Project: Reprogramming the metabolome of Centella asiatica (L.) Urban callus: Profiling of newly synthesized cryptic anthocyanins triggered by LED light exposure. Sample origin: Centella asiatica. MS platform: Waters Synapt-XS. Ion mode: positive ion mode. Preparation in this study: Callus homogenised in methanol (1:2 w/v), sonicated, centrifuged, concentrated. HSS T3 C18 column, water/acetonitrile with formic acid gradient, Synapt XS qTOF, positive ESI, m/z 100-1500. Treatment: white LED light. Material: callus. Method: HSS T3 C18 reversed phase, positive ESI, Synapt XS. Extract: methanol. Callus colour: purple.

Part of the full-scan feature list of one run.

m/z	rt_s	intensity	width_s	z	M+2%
249.202	888	3.1e2	3	-	-
224.145	889	2.9e2	4	-	-
281.271	889	2.6e2	1	-	-
568.388	889	2.2e2	2	-	-
656.455	889	3.7e2	2	1	-
319.249	889	3.0e2	9	-	-
612.413	889	2.5e2	3	-	-
321.262	889	2.5e2	7	-	-
617.385	889	2.2e2	2	-	-
311.247	890	5.3e2	3	1	-
358.397	890	4.2e2	2	-	-
337.301	890	2.3e2	2	-	-
267.289	890	3.5e2	18	-	-
280.120	890	3.4e2	14	-	-
744.517	890	3.9e2	2	1	19
700.483	890	3.1e2	2	-	-
283.282	890	3.0e2	4	-	-
575.547	890	2.8e2	5	-	-
701.490	890	2.6e2	2	-	-
705.438	890	2.4e2	2	-	-
744.501	891	3.3e2	2	-	-
749.471	891	2.5e2	1	1	-
230.158	891	3.1e2	19	-	-
788.533	891	3.2e2	2	1	-
536.350	891	2.5e2	1	-	-
832.564	891	2.4e2	2	-	-
244.247	891	2.2e2	2	-	-
541.304	891	4.8e2	2	1	-
788.556	891	2.7e2	2	-	-
301.098	891	2.7e2	5	-	-
471.808	891	2.4e2	2	-	-
217.124	891	2.2e2	3	-	-
158.167	892	2.3e2	11	-	-
337.261	892	3.5e2	8	-	-
281.268	892	2.9e2	4	-	-
242.303	892	2.9e2	7	-	-
493.821	892	2.5e2	2	2	-
499.402	892	2.1e2	5	-	-
224.149	892	3.2e2	5	-	-
206.157	892	2.5e2	19	-	-
297.267	892	2.4e2	2	-	-
229.159	893	4.3e2	28	-	-
360.279	893	2.2e2	7	-	-
360.273	893	2.8e2	6	-	-
332.305	894	6.4e2	3	-	-
342.130	894	3.8e2	9	-	-
301.097	894	2.4e2	2	-	-
342.121	894	3.0e2	2	-	-
342.133	894	2.7e2	1	-	-
457.368	894	2.2e2	4	-	-
696.482	894	2.6e2	3	-	-
449.305	895	2.3e2	3	-	-
702.442	895	3.8e2	2	-	-
283.287	895	3.8e2	4	-	-
702.418	895	3.6e2	2	-	-
199.191	895	2.4e2	1	-	-
356.382	895	2.1e2	2	-	-
333.224	895	4.3e2	2	-	-
351.242	895	2.4e2	8	-	-
281.267	896	2.6e2	3	-	-
207.143	896	2.5e2	2	-	-
378.244	896	2.5e2	2	-	-
242.300	896	2.8e2	2	-	-
194.133	896	2.4e2	7	-	-
217.120	896	2.2e2	5	-	-
158.110	896	2.1e2	22	-	-
563.292	896	3.7e2	3	1	-
226.233	897	3.5e2	2	-	-
280.121	897	3.2e2	2	-	-
557.281	897	2.5e2	3	-	-
575.544	897	2.5e2	4	-	-
563.285	897	4.2e2	2	-	-
297.264	897	3.3e2	15	1	-
225.153	897	2.9e2	5	-	-
283.283	897	2.7e2	2	-	-
277.238	898	3.6e2	2	-	-
283.286	898	3.3e2	2	-	-
508.421	898	6.1e2	3	-	-
530.405	898	5.4e2	3	-	-
465.391	898	3.5e2	3	-	-
431.420	898	2.4e2	2	-	-
430.422	898	6.9e2	3	-	-
312.243	898	2.6e2	1	-	-
174.142	898	3.7e2	20	-	-
487.374	898	3.4e2	2	-	-
552.453	898	2.3e2	2	-	-
337.294	899	3.4e2	2	-	-
199.198	899	3.0e2	7	-	-
321.263	899	2.6e2	2	-	-
224.146	900	3.0e2	5	-	-
457.373	900	3.0e2	3	1	-
280.113	900	2.4e2	3	-	-
280.125	900	2.3e2	3	-	-
283.283	900	2.6e2	3	-	-
158.166	900	2.4e2	4	-	-
333.228	901	2.3e2	2	-	-
541.301	901	7.4e2	3	-	-
281.269	901	3.3e2	9	-	-
536.346	902	3.9e2	3	-	-
225.152	902	3.3e2	6	-	-
575.548	902	3.0e2	5	-	-
297.269	902	2.9e2	1	-	-
599.557	902	2.2e2	4	-	-
158.106	902	2.9e2	2	-	-
319.249	903	4.1e2	6	-	-
207.140	903	3.5e2	7	-	-
354.309	903	6.5e2	2	-	-
457.372	903	3.5e2	3	-	-
230.157	903	2.6e2	1	-	-
499.397	903	2.6e2	3	-	-
342.126	903	3.4e2	10	-	-
499.410	903	3.3e2	13	-	-
365.251	903	3.0e2	2	-	-
337.296	904	2.6e2	4	-	-
499.422	904	2.3e2	3	-	-
319.245	904	3.6e2	2	-	-
709.532	904	2.4e2	6	-	-
431.291	905	3.2e2	5	-	-
170.107	905	2.8e2	1	-	-
267.289	905	4.2e2	13	-	-
283.287	905	2.9e2	3	-	-
301.100	905	2.7e2	2	-	-
297.261	905	2.4e2	3	-	-
301.094	905	2.1e2	3	-	-
283.282	905	3.0e2	3	-	-
199.194	905	2.3e2	5	-	-
449.300	906	4.2e2	16	-	-
537.348	906	2.9e2	2	-	-
542.367	906	4.0e2	2	1	-
478.325	906	3.8e2	2	1	-
337.262	906	4.1e2	6	-	-
279.182	906	2.1e2	7	-	-
242.302	906	3.3e2	6	-	-
499.413	907	2.3e2	2	-	-
457.369	907	3.1e2	1	1	-
319.250	907	3.4e2	3	-	-
365.259	907	2.1e2	2	-	-
187.141	907	4.3e2	13	-	-
281.265	907	2.7e2	2	-	-
225.150	907	2.6e2	4	-	-
229.159	908	4.9e2	16	-	-
217.122	908	2.9e2	9	-	-
207.139	908	2.4e2	5	-	-
709.521	908	2.4e2	5	-	-
436.396	908	3.4e2	26	-	-
457.374	908	3.0e2	1	-	-
199.194	908	2.6e2	3	-	-
293.231	908	6.3e2	2	1	-
733.543	908	2.2e2	1	-	-
267.288	909	4.1e2	4	-	-
360.275	909	2.5e2	2	-	-
431.290	909	3.6e2	6	-	-
431.281	909	3.5e2	7	-	-
281.270	909	3.4e2	3	-	-
733.529	909	2.6e2	2	-	-
337.257	910	4.2e2	3	-	-
158.107	910	2.2e2	2	-	-
360.270	910	2.9e2	4	-	-
711.557	910	2.8e2	3	-	-
170.112	910	2.3e2	2	-	-
499.412	911	3.0e2	3	-	-
451.267	911	2.6e2	2	-	-
283.287	911	3.2e2	3	-	-
451.255	911	2.4e2	1	-	-
194.134	911	2.2e2	6	-	-
231.145	911	2.1e2	4	-	-
355.314	911	3.2e2	4	-	-
471.301	911	2.5e2	2	-	-
399.392	911	6.3e2	2	-	-
360.274	911	2.3e2	2	-	-
296.319	911	2.3e2	2	-	-
295.245	911	2.2e2	2	-	-
399.388	911	6.0e2	3	-	-
315.216	911	3.6e2	2	1	-
158.107	911	2.2e2	3	-	-
275.224	912	2.9e2	2	-	-
565.301	912	2.9e2	3	1	-
539.360	912	2.8e2	2	1	-
206.158	912	2.8e2	3	-	-
225.154	912	3.2e2	12	-	-
342.124	913	2.7e2	2	-	-
207.144	913	2.6e2	2	-	-
217.126	913	2.5e2	5	-	-
337.261	913	3.8e2	7	-	-
281.269	913	3.4e2	4	-	-
242.303	913	3.0e2	11	-	-
230.159	913	3.4e2	13	-	-
242.306	913	2.4e2	2	-	-
499.407	914	3.0e2	10	-	-
241.195	914	4.1e2	2	-	-
219.212	914	3.3e2	2	-	-
297.266	914	3.0e2	4	-	-
599.547	914	2.4e2	6	-	-
457.373	914	3.5e2	7	-	-
224.145	914	2.9e2	9	-	-
542.361	914	3.5e2	3	1	-
267.288	914	2.8e2	2	-	-
259.186	914	2.6e2	2	-	-
335.246	914	2.3e2	16	-	-
575.549	915	4.7e2	16	-	-
